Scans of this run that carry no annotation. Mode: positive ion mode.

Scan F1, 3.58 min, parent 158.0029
strong (>30%): 106.9922 125.0025 128.9507
medium (5-30%): 55.9351 78.9975 97.0079 115.9642 117.9596 135.9452 146.9612

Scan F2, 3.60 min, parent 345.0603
strong (>30%): 313.0337 330.0360 345.0595
medium (5-30%): 285.0382 314.0384 315.0126 329.0288 331.0396

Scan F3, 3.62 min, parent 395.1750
strong (>30%): 98.0967 311.1168
medium (5-30%): 63.9236 63.9274 182.1538 312.1179
weak (<5%): 96.0810

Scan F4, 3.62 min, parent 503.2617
strong (>30%): 185.0418 503.2607
medium (5-30%): 341.2092
weak (<5%): 186.0455

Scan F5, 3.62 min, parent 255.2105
strong (>30%): 145.1011 173.1323 199.1479 255.2103
medium (5-30%): 95.0859 107.0857 131.0855 147.1166 159.1167 161.1323

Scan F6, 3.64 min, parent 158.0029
strong (>30%): 106.9922 125.0025 128.9507
medium (5-30%): 55.9351 78.9975 97.0079 115.9642 117.9596 135.9452 146.9612

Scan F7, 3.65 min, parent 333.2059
strong (>30%): 151.0752
medium (5-30%): 93.0702 95.0858 119.0857 121.1011 147.1167 171.1169 175.1110 245.1901 333.2045

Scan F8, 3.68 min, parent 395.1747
strong (>30%): 98.0967 311.1166
medium (5-30%): 182.1533
weak (<5%): 312.1178

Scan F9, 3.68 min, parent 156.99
strong (>30%): 106.9922 115.9642 125.0025
medium (5-30%): 74.9380 78.9975 92.9484 97.0079 133.9745
weak (<5%): 126.9555

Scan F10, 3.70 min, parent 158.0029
strong (>30%): 106.9922 125.0026 128.9508
medium (5-30%): 55.9351 78.9975 97.0080 115.9643 117.9597 135.9453 146.9613

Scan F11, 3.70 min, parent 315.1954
strong (>30%): 119.0857 175.1116 203.1065 213.1272 231.1379 269.1896 297.1846 315.1953
medium (5-30%): 107.0858 195.1168

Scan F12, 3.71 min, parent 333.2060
strong (>30%): 151.0752
medium (5-30%): 64.0813 121.1008 123.0806 149.0962 171.0443 175.1116 269.1886 273.1849 297.1848

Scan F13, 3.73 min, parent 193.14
strong (>30%): 119.0493
medium (5-30%): 100.0760 120.0525 193.1416
weak (<5%): 72.0449

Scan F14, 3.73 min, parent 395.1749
strong (>30%): 98.0967 311.1167
medium (5-30%): 182.1538 312.1187
weak (<5%): 395.1736

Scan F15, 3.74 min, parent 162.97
strong (>30%): 84.9602
medium (5-30%): 72.9377 102.9706 107.0858 113.9639 121.9578 131.9743 133.0286 135.0440

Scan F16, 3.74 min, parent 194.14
strong (>30%): 119.0493 120.0526
medium (5-30%): 100.0760 121.0552
weak (<5%): 101.0793

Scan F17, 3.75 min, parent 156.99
strong (>30%): 106.9923 115.9643 125.0027
medium (5-30%): 74.9381 78.9975 97.0080 133.9747
weak (<5%): 92.9485 126.9555

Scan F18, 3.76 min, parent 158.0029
strong (>30%): 106.9922 125.0026 128.9508
medium (5-30%): 55.9351 78.9975 97.0079 115.9643 117.9596 135.9453 146.9612

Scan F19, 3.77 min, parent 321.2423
strong (>30%): 137.0960 151.1116
medium (5-30%): 81.0702 95.0859 107.0859 109.1013 121.1012 135.1166 145.1011 147.1169

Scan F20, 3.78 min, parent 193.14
strong (>30%): 119.0492
medium (5-30%): 100.0759 120.0525 193.1415
weak (<5%): 72.0448

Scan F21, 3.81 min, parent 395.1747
strong (>30%): 98.0967 311.1165
medium (5-30%): 182.1538 312.1203

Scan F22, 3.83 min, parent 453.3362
strong (>30%): 81.0703 95.0859 107.0856 109.1014 121.1012 135.1167 147.1166 149.1323 185.1322 187.1480

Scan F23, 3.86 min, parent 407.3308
strong (>30%): 81.0704 95.0858 107.0857 109.1015 121.1012 133.1013 147.1168 185.1324 187.1482 407.3311

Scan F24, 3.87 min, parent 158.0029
strong (>30%): 106.9922 125.0025
medium (5-30%): 55.9351 78.9975 97.0079 102.0916 115.9642 117.9596 128.9507 135.9453

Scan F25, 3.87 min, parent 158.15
strong (>30%): 106.9922 125.0026 128.9508 158.1538
medium (5-30%): 55.9351 78.9975 97.0079 102.0916 117.9596 135.9453

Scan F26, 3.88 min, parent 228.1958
strong (>30%): 67.0548 81.0703 83.0859 95.0859 109.1014
medium (5-30%): 55.0549 69.0704 97.1015 175.1479 212.0652

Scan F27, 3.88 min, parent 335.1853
strong (>30%): 271.1689 299.1638
medium (5-30%): 175.1484 185.1323 203.1427 205.1218 241.1592 272.1718 300.1682 317.1747

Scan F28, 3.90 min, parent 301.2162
strong (>30%): 283.2054
medium (5-30%): 107.0858 131.0855 135.0804 147.1168 173.1323 199.1118 199.1480 284.2087 301.2159

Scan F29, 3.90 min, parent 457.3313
strong (>30%): 81.0704 95.0859 109.1015 119.0857 121.1014 147.1168 149.1325 161.1324 173.1326 187.1481

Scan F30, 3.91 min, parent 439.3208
strong (>30%): 81.0704 95.0859 107.0858 109.1015 121.1014 135.1169 147.1169 149.1325 189.1275 203.1794

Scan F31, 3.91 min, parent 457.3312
strong (>30%): 81.0704 95.0859 107.0858 109.1015 133.1013 147.1168 149.1325 161.1325 173.1326 187.1480

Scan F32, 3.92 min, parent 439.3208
strong (>30%): 81.0704 95.0859 107.0858 109.1014 121.1013 135.1168 147.1168 149.1324 189.1273 203.1793

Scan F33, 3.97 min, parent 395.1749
strong (>30%): 98.0966 311.1165
medium (5-30%): 182.1539 312.1202
weak (<5%): 99.1002

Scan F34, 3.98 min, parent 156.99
strong (>30%): 106.9921 115.9641 125.0025
medium (5-30%): 74.9380 78.9974 92.9484 97.0079 102.0916 133.9745

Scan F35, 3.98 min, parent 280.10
strong (>30%): 219.0565 280.0961
medium (5-30%): 149.0231 201.0461 202.0495 220.0598
weak (<5%): 81.0703 95.0857 234.9517

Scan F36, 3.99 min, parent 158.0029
strong (>30%): 106.9921 125.0025
medium (5-30%): 55.9351 78.9975 97.0079 102.0916 115.9642 117.9595 128.9507 135.9452

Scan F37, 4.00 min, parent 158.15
strong (>30%): 106.9921 125.0025 128.9507
medium (5-30%): 55.9350 78.9974 97.0079 117.9596 135.9451 146.9611 158.1537

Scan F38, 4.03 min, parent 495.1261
strong (>30%): 64.0225 495.1245
medium (5-30%): 64.0189 194.2500 396.6751 411.4052
weak (<5%): 218.0432 406.2716

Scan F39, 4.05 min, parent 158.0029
strong (>30%): 106.9922 125.0026
medium (5-30%): 55.9351 78.9975 97.0080 102.0917 115.9643 117.9597 128.9508 135.9454

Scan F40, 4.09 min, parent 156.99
strong (>30%): 106.9922 115.9642 125.0025
medium (5-30%): 74.9380 78.9975 92.9485 97.0079 133.9746
weak (<5%): 126.9555

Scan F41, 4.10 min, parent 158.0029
strong (>30%): 106.9921 125.0025
medium (5-30%): 55.9350 78.9974 97.0079 115.9641 117.9595 128.9507 135.9451 146.9610

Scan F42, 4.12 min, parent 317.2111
strong (>30%): 69.0704 135.0804
medium (5-30%): 107.0857 119.0856 121.1012 145.1010 153.0908 159.1166 173.1322 201.1274

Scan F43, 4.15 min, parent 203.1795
strong (>30%): 84.9602 95.0859 107.0858 109.1015 147.1168 203.1794
medium (5-30%): 81.0704 119.0857 121.1013 133.1011

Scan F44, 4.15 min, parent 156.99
strong (>30%): 97.0079 106.9922 115.9642 125.0026
medium (5-30%): 74.9380 78.9975 92.9485 133.9746

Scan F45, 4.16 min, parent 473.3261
strong (>30%): 81.0703 95.0859 107.0857 109.1012 119.0857 121.1013 125.0961 133.1012 135.1168 175.1481

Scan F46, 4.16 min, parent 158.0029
strong (>30%): 106.9922 125.0026
medium (5-30%): 55.9351 78.9975 97.0079 115.9642 117.9596 128.9508 135.9453 146.9612

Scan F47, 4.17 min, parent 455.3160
strong (>30%): 81.0703 95.0859 107.0857 109.1013 119.0857 121.1013 133.1011 147.1167 159.1167 185.1322

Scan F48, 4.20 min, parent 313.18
strong (>30%): 175.1116 203.1065
medium (5-30%): 111.0807 187.1115 201.1270 204.1109 218.8681 271.1699 298.0473 313.1804

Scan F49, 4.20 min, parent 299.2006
strong (>30%): 135.0805 189.1273 299.2002
medium (5-30%): 107.0858 109.1014 119.0857 145.1011 159.1168 187.1117 201.1272

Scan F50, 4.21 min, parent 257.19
strong (>30%): 83.0860 119.0857 159.1170 173.1324 187.1116 242.0939 257.1897
medium (5-30%): 69.0705 135.0805 201.1273

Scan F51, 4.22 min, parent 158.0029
strong (>30%): 106.9922 125.0026
medium (5-30%): 55.9351 74.9381 78.9975 97.0080 115.9643 117.9597 128.9508 135.9454

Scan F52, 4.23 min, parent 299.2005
strong (>30%): 135.0804 189.1273 299.2001
medium (5-30%): 107.0857 109.1014 119.0856 145.1010 159.1168 187.1117 201.1271

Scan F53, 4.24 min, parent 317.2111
strong (>30%): 127.0754 135.0804
medium (5-30%): 69.0705 145.1010 159.1165 165.0542 173.1326 187.1113 197.1324 201.1267

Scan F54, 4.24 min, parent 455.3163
strong (>30%): 95.0858 107.0858 121.1012 133.1013 147.1167 159.1166 161.1324 173.1324 189.1272 201.1635

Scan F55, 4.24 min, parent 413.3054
strong (>30%): 121.1013 147.1166 149.1324 161.1324
medium (5-30%): 81.0703 95.0859 111.0808 133.1009 135.1168 159.1165

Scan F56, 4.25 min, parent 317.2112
strong (>30%): 127.0754 173.1323
medium (5-30%): 131.0855 135.0804 145.1011 171.1168 197.1323 215.1429 281.1898 299.2002

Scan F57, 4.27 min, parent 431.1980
strong (>30%): 220.0867 313.1444 431.1974
medium (5-30%): 195.0916 221.0903 237.1133 314.1481

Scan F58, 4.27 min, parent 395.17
strong (>30%): 98.0968 311.1168
medium (5-30%): 182.1539 312.1182
weak (<5%): 147.1168 395.1730

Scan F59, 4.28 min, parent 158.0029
strong (>30%): 106.9923 125.0027
medium (5-30%): 55.9351 74.9381 78.9976 97.0080 115.9643 117.9597 128.9509 135.9454

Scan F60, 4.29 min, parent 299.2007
strong (>30%): 185.0960 197.0962 199.1118 211.1119 281.1898 299.2005
medium (5-30%): 95.0860 173.0961 175.1117 225.1276

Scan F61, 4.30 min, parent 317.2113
strong (>30%): 107.0858 119.0855 127.0755 133.1015 135.0803 135.1170 145.1009 159.1171 173.1326 197.1327

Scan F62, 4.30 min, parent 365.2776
strong (>30%): 126.0527 240.2317 262.2141 307.2715
medium (5-30%): 365.2755
weak (<5%): 79.0218 121.1012 231.0307 241.2347

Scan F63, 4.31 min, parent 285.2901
strong (>30%): 181.0494 240.2319
medium (5-30%): 131.0491 241.2350 285.2898
weak (<5%): 182.0530 233.8997 267.1740

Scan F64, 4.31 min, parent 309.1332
strong (>30%): 223.0599
medium (5-30%): 63.9171 69.0705 181.0494 207.0647 224.0630 225.0390 235.0599 273.1119 291.1227

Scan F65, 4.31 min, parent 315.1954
strong (>30%): 163.0752 165.1273
medium (5-30%): 121.1013 123.1169 135.0803 147.0803 189.0909 229.1219 297.1844 315.1951

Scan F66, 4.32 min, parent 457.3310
strong (>30%): 95.0861 121.1010 133.1011 147.1169 159.1167 173.1324 175.1480 177.1636 187.1483 205.1586

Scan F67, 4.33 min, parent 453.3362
strong (>30%): 95.0858 109.1013 119.0856 121.1010 133.1010 187.1481 189.1628 191.1427 201.1638 203.1794

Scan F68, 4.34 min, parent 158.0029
strong (>30%): 106.9922 125.0025
medium (5-30%): 55.9351 74.9380 78.9975 97.0079 115.9642 117.9596 128.9507 135.9453

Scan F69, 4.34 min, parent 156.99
strong (>30%): 97.0079 106.9922 115.9642 125.0025
medium (5-30%): 74.9380 78.9975 92.9484 133.9746

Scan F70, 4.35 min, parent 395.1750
strong (>30%): 98.0967 311.1166
medium (5-30%): 182.1538
weak (<5%): 312.1194

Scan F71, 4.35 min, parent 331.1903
strong (>30%): 165.0545 283.1691 285.8526 298.1921
medium (5-30%): 160.0884 197.0958 201.1272 285.1848 299.1953 331.1875

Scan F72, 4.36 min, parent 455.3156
strong (>30%): 69.0702 95.0857 107.0856 109.1012 119.0855 121.1011 133.1008 135.1168 145.1009 159.1168

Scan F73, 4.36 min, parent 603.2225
strong (>30%): 519.2007 528.1783 529.1833 543.1993 561.2109 570.1874 585.2098
medium (5-30%): 259.0970 511.1725 552.1733

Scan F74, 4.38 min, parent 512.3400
strong (>30%): 512.3431
medium (5-30%): 63.9920
weak (<5%): 96.7673

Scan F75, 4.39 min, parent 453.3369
strong (>30%): 95.0860 107.0859 109.1015 119.0858 121.1014 133.1013 175.1482 201.1640 213.1639 215.1795

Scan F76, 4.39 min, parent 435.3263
strong (>30%): 95.0859 107.0859 109.1015 121.1014 133.1013 145.1012 159.1169 175.1482 187.1481 201.1638

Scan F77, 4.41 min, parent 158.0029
strong (>30%): 106.9923 125.0027
medium (5-30%): 55.9352 74.9381 78.9976 97.0080 115.9644 117.9597 128.9509 135.9455

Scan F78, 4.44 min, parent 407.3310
strong (>30%): 95.0859 107.0858 109.1014 119.0857 121.1013 133.1012 213.1637 214.1713 215.1792
medium (5-30%): 199.1482

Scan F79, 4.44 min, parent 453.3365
strong (>30%): 95.0859 107.0857 109.1015 121.1012 133.1010 175.1479 187.1479 201.1635 213.1633 215.1792

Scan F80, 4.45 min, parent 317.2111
strong (>30%): 131.0855 145.1010 173.1323
medium (5-30%): 81.0703 93.0703 105.0701 119.0856 127.0753 147.1167 174.1358

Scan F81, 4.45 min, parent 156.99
strong (>30%): 106.9922 115.9642 125.0025
medium (5-30%): 74.9380 78.9975 92.9484 97.0079 133.9746

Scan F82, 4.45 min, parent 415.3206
strong (>30%): 81.0703 95.0859 109.1014 123.1169 137.1324
medium (5-30%): 69.0704 107.0860 121.1013 173.1322 201.1634

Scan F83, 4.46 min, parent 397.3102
strong (>30%): 95.0858 121.1013 147.1167 161.1323
medium (5-30%): 107.0857 109.1014 119.0856 133.1011 135.1168 191.1787

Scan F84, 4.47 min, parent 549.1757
strong (>30%): 443.0645 457.0905 472.1155 487.1379
medium (5-30%): 429.0956 443.1203 444.0685 454.1032 458.0932 459.1031

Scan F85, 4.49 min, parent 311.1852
strong (>30%): 209.1169
medium (5-30%): 57.0705 98.0967 153.0542 210.1202 237.1119
weak (<5%): 111.0442 181.0492

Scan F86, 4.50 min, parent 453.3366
strong (>30%): 81.0703 95.0859 107.0858 109.1014 121.1013 133.1011 135.1168 147.1168 187.1480 201.1635

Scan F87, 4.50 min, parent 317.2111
strong (>30%): 131.0856 135.0803 171.1167 173.1323 199.1116 253.1952 299.2002
medium (5-30%): 145.1012 175.1115 199.1474

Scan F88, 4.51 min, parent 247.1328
strong (>30%): 247.1327
medium (5-30%): 218.0935
weak (<5%): 217.0854 219.0974 224.9272

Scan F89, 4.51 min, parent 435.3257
strong (>30%): 81.0704 95.0859 107.0858 109.1015 119.0856 121.1014 133.1012 201.1638 389.3209 435.3264

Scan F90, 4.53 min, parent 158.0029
strong (>30%): 106.9922 125.0027
medium (5-30%): 55.9351 74.9381 78.9976 97.0080 115.9643 117.9597 128.9509 135.9454

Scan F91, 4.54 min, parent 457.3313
strong (>30%): 81.0704 95.0859 109.1014 123.1169 137.1324
medium (5-30%): 57.0706 67.0548 69.0705 213.1272 215.1426

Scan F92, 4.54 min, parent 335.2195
strong (>30%): 335.2180
medium (5-30%): 60.0451 69.0701 81.0704 83.0860 109.1018 113.9638 145.1012 147.1167 203.1800

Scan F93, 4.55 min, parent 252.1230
strong (>30%): 140.0342 182.0812 210.0760
medium (5-30%): 168.0291 183.0845 211.0793

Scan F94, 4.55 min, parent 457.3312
strong (>30%): 81.0703 95.0859 109.1014 123.1169 137.1324
medium (5-30%): 57.0706 69.0705 138.1358 213.1272 215.1429

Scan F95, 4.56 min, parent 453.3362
strong (>30%): 95.0860 107.0859 109.1015 119.0857 121.1014 133.1014 159.1168 187.1482 189.1638 201.1636

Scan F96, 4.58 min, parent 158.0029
strong (>30%): 106.9922 125.0026
medium (5-30%): 55.9351 74.9381 78.9976 97.0080 115.9643 117.9597 128.9508 135.9454

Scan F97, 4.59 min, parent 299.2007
strong (>30%): 135.0804
medium (5-30%): 69.0704 83.0860 95.0858 136.0840 185.1317 187.1117 201.1271 217.0851

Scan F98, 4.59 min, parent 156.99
strong (>30%): 106.9922 115.9642 125.0026
medium (5-30%): 74.9380 78.9975 92.9485 97.0079 133.9746

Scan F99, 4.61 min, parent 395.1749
strong (>30%): 98.0967 311.1165
medium (5-30%): 182.1541 312.1188

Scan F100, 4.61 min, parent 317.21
strong (>30%): 107.0857 109.1015 121.1013 135.0804 145.1010 149.0958 299.2004
medium (5-30%): 64.0189 159.1168 163.1112

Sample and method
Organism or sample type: Euphorbiaceae
Acquired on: Q-Exactive Plus
Preparation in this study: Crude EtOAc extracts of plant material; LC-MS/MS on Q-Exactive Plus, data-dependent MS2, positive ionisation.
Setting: New Caledonia
Material: plant crude extract
Method: Q-Exactive Plus, ddMS2, positive mode
Extract: ethyl acetate
Data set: New Caledonian Euphorbiaceae part2
